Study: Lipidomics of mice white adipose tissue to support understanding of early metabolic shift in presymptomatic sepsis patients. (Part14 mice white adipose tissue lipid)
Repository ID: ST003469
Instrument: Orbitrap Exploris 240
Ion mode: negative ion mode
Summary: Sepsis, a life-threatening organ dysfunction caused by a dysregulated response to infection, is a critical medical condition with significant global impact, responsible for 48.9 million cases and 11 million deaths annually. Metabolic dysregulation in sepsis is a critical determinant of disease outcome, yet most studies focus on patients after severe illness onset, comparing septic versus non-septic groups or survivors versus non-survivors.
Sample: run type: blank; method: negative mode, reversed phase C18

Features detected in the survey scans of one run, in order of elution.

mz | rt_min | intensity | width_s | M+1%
624.861 | 20.15 | 2.4e4 | 7 | -
596.840 | 20.17 | 3.0e4 | 6 | -
528.852 | 20.17 | 2.9e4 | 5 | -
841.798 | 20.17 | 2.9e4 | 15 | -
628.796 | 20.17 | 2.7e4 | 7 | -
341.108 | 20.17 | 2.7e4 | 7 | -
864.800 | 20.17 | 2.6e4 | 18 | -
563.837 | 20.17 | 2.4e4 | 9 | -
554.890 | 20.18 | 3.5e4 | 16 | -
385.879 | 20.18 | 2.6e4 | 12 | -
774.800 | 20.19 | 3.3e4 | 9 | -
462.879 | 20.19 | 3.0e4 | 23 | -
626.798 | 20.20 | 4.1e4 | 11 | -
796.814 | 20.20 | 3.5e4 | 9 | -
206.942 | 20.20 | 3.2e4 | 52 | -
690.865 | 20.20 | 2.3e4 | 7 | -
773.809 | 20.21 | 2.9e4 | 11 | -
516.827 | 20.21 | 2.8e4 | 13 | -
622.877 | 20.22 | 3.5e4 | 47 | -
560.808 | 20.22 | 2.9e4 | 41 | -
650.812 | 20.22 | 2.6e4 | 17 | -
664.828 | 20.22 | 2.5e4 | 8 | -
543.162 | 20.23 | 3.4e4 | 6 | -
453.942 | 20.23 | 2.8e4 | 18 | -
536.153 | 20.23 | 2.4e4 | 10 | -
514.164 | 20.24 | 5.1e4 | 25 | -
609.558 | 20.24 | 4.3e4 | 40 | -
702.877 | 20.24 | 3.1e4 | 5 | -
396.960 | 20.24 | 2.4e4 | 16 | -
877.837 | 20.25 | 3.4e4 | 66 | -
254.101 | 20.25 | 2.7e4 | 12 | -
293.885 | 20.25 | 2.7e4 | 44 | -
363.942 | 20.26 | 2.8e4 | 7 | -
945.827 | 20.26 | 2.5e4 | 5 | -
257.919 | 20.28 | 4.2e4 | 39 | -
485.911 | 20.28 | 2.9e4 | 9 | -
344.135 | 20.28 | 2.7e4 | 19 | -
274.982 | 20.28 | 2.5e4 | 9 | -
718.800 | 20.28 | 2.4e4 | 4 | -
803.831 | 20.28 | 2.4e4 | 11 | -
628.795 | 20.28 | 2.4e4 | 4 | -
893.811 | 20.28 | 2.4e4 | 5 | -
597.134 | 20.29 | 3.8e4 | 46 | -
879.215 | 20.29 | 3.4e4 | 29 | -
656.160 | 20.29 | 3.4e4 | 5 | -
733.830 | 20.29 | 3.2e4 | 4 | -
381.868 | 20.29 | 2.8e4 | 21 | -
657.889 | 20.29 | 2.4e4 | 14 | -
452.003 | 20.29 | 2.4e4 | 3 | -
328.966 | 20.30 | 2.3e4 | 8 | -
344.998 | 20.31 | 2.9e4 | 27 | -
586.810 | 20.31 | 2.7e4 | 10 | -
953.233 | 20.31 | 2.6e4 | 3 | -
620.845 | 20.31 | 2.4e4 | 5 | -
204.980 | 20.31 | 2.3e4 | 11 | -
320.903 | 20.32 | 2.7e4 | 5 | -
996.823 | 20.32 | 2.4e4 | 5 | -
497.847 | 20.33 | 5.4e4 | 66 | -
707.844 | 20.33 | 4.6e4 | 32 | -
393.893 | 20.33 | 3.9e4 | 44 | -
394.175 | 20.33 | 3.5e4 | 30 | -
840.789 | 20.33 | 3.1e4 | 8 | -
558.811 | 20.33 | 2.8e4 | 52 | -
785.772 | 20.33 | 2.6e4 | 18 | -
296.951 | 20.33 | 2.6e4 | 5 | -
436.895 | 20.33 | 2.5e4 | 10 | -
592.853 | 20.34 | 4.3e4 | 29 | -
665.843 | 20.34 | 3.6e4 | 12 | -
918.807 | 20.34 | 3.3e4 | 9 | -
815.795 | 20.34 | 3.1e4 | 21 | -
581.526 | 20.34 | 3.0e4 | 14 | -
606.195 | 20.34 | 2.7e4 | 10 | -
579.873 | 20.34 | 2.5e4 | 5 | -
502.849 | 20.35 | 6.0e4 | 26 | -
416.846 | 20.35 | 3.1e4 | 20 | -
908.776 | 20.35 | 3.0e4 | 7 | -
488.887 | 20.35 | 2.5e4 | 5 | -
624.862 | 20.36 | 3.5e4 | 11 | -
556.874 | 20.36 | 2.6e4 | 14 | -
719.865 | 20.36 | 2.4e4 | 7 | -
721.803 | 20.37 | 3.9e4 | 43 | -
924.753 | 20.37 | 3.2e4 | 9 | -
589.842 | 20.37 | 3.2e4 | 9 | -
697.815 | 20.37 | 2.6e4 | 14 | -
612.849 | 20.37 | 2.4e4 | 9 | -
200.940 | 20.37 | 2.3e4 | 8 | -
201.941 | 20.38 | 3.7e4 | 11 | -
486.903 | 20.38 | 3.3e4 | 17 | -
628.796 | 20.38 | 2.4e4 | 5 | -
254.917 | 20.38 | 2.4e4 | 24 | -
517.843 | 20.40 | 4.6e4 | 6 | -
315.965 | 20.40 | 4.1e4 | 22 | -
879.214 | 20.40 | 3.5e4 | 20 | -
227.492 | 20.40 | 2.9e4 | 5 | -
748.826 | 20.40 | 2.4e4 | 5 | -
773.810 | 20.41 | 4.1e4 | 17 | -
364.939 | 20.41 | 3.4e4 | 8 | -
649.798 | 20.41 | 3.0e4 | 3 | -
864.802 | 20.41 | 2.6e4 | 6 | -
699.812 | 20.41 | 2.5e4 | 5 | -
501.859 | 20.41 | 2.4e4 | 14 | -
614.226 | 20.41 | 2.4e4 | 9 | -
460.865 | 20.41 | 2.3e4 | 15 | -
239.067 | 20.42 | 3.3e4 | 35 | -
341.108 | 20.42 | 3.1e4 | 18 | -
341.913 | 20.42 | 3.0e4 | 27 | -
434.892 | 20.42 | 2.5e4 | 22 | -
620.845 | 20.42 | 2.4e4 | 6 | -
557.834 | 20.43 | 5.3e4 | 7 | -
363.942 | 20.43 | 2.9e4 | 7 | -
254.101 | 20.43 | 2.6e4 | 12 | -
760.777 | 20.44 | 3.5e4 | 25 | -
326.903 | 20.44 | 3.2e4 | 40 | -
694.785 | 20.44 | 3.0e4 | 22 | -
576.175 | 20.44 | 2.6e4 | 8 | -
660.840 | 20.45 | 4.9e4 | 17 | -
315.877 | 20.45 | 4.4e4 | 21 | -
805.196 | 20.45 | 3.3e4 | 26 | -
870.804 | 20.45 | 2.7e4 | 9 | -
313.164 | 20.45 | 2.5e4 | 9 | -
447.143 | 20.46 | 5.4e4 | 98 | -
837.785 | 20.46 | 3.9e4 | 61 | -
953.233 | 20.46 | 3.3e4 | 5 | -
626.798 | 20.46 | 3.1e4 | 20 | -
952.234 | 20.46 | 2.7e4 | 10 | -
427.862 | 20.46 | 2.3e4 | 11 | -
652.803 | 20.47 | 4.5e4 | 18 | -
466.161 | 20.47 | 3.4e4 | 24 | -
277.067 | 20.47 | 2.9e4 | 9 | -
656.814 | 20.47 | 2.7e4 | 5 | -
856.766 | 20.47 | 2.5e4 | 16 | -
368.907 | 20.48 | 4.7e4 | 9 | -
410.956 | 20.48 | 3.4e4 | 18 | -
385.880 | 20.48 | 2.4e4 | 6 | -
986.795 | 20.48 | 2.4e4 | 5 | -
646.243 | 20.49 | 3.2e4 | 30 | -
370.886 | 20.49 | 2.8e4 | 10 | -
490.823 | 20.49 | 2.4e4 | 7 | -
327.180 | 20.49 | 2.4e4 | 5 | -
627.256 | 20.49 | 2.4e4 | 5 | -
489.214 | 20.50 | 3.7e4 | 41 | -
688.832 | 20.50 | 2.8e4 | 11 | -
558.810 | 20.50 | 2.7e4 | 12 | -
296.951 | 20.50 | 2.4e4 | 10 | -
363.869 | 20.50 | 2.3e4 | 15 | -
250.145 | 20.50 | 2.3e4 | 14 | -
384.896 | 20.52 | 4.0e4 | 22 | -
594.167 | 20.52 | 2.8e4 | 14 | -
657.889 | 20.52 | 2.6e4 | 16 | -
529.146 | 20.53 | 4.5e4 | 27 | -
665.120 | 20.53 | 3.2e4 | 5 | -
573.867 | 20.53 | 2.9e4 | 5 | -
543.162 | 20.53 | 2.8e4 | 28 | -
433.871 | 20.53 | 2.7e4 | 8 | -
221.903 | 20.53 | 2.7e4 | 21 | -
505.879 | 20.53 | 2.5e4 | 7 | -
419.319 | 20.54 | 3.8e4 | 18 | -
250.965 | 20.54 | 2.6e4 | 6 | -
544.861 | 20.54 | 2.5e4 | 7 | -
350.928 | 20.55 | 5.5e4 | 39 | -
692.848 | 20.55 | 2.6e4 | 16 | -
337.205 | 20.55 | 2.5e4 | 15 | -
284.899 | 20.55 | 2.3e4 | 17 | -
653.816 | 20.56 | 4.7e4 | 27 | -
396.146 | 20.56 | 4.2e4 | 20 | -
370.886 | 20.56 | 3.3e4 | 8 | -
447.918 | 20.56 | 3.1e4 | 4 | -
665.843 | 20.56 | 3.0e4 | 16 | -
631.822 | 20.56 | 2.9e4 | 9 | -
342.007 | 20.57 | 2.8e4 | 26 | -
225.025 | 20.57 | 2.4e4 | 18 | -
721.803 | 20.58 | 4.3e4 | 31 | -
449.312 | 20.58 | 3.5e4 | 23 | -
523.850 | 20.58 | 3.4e4 | 46 | -
232.932 | 20.58 | 3.1e4 | 30 | -
228.963 | 20.58 | 3.0e4 | 15 | -
624.861 | 20.58 | 2.9e4 | 11 | -
295.955 | 20.58 | 2.8e4 | 29 | -
589.840 | 20.58 | 2.5e4 | 3 | -
922.817 | 20.58 | 2.4e4 | 7 | -
996.823 | 20.59 | 4.1e4 | 11 | -
803.831 | 20.59 | 3.8e4 | 18 | -
717.784 | 20.59 | 3.7e4 | 7 | -
388.891 | 20.59 | 3.2e4 | 33 | -
288.858 | 20.59 | 3.0e4 | 34 | -
286.922 | 20.59 | 2.8e4 | 7 | -
496.103 | 20.59 | 2.6e4 | 14 | -
526.218 | 20.59 | 2.4e4 | 13 | -
365.140 | 20.60 | 5.1e4 | 44 | -
796.814 | 20.61 | 3.9e4 | 23 | -
596.840 | 20.61 | 3.7e4 | 39 | -
644.851 | 20.61 | 3.5e4 | 23 | -
945.824 | 20.61 | 2.9e4 | 9 | -
227.493 | 20.61 | 2.9e4 | 25 | -
385.953 | 20.61 | 2.6e4 | 21 | -
355.158 | 20.63 | 3.3e4 | 64 | -
463.114 | 20.63 | 3.0e4 | 16 | -
453.942 | 20.63 | 2.5e4 | 15 | -
485.911 | 20.64 | 3.7e4 | 15 | -
543.873 | 20.64 | 3.6e4 | 24 | -
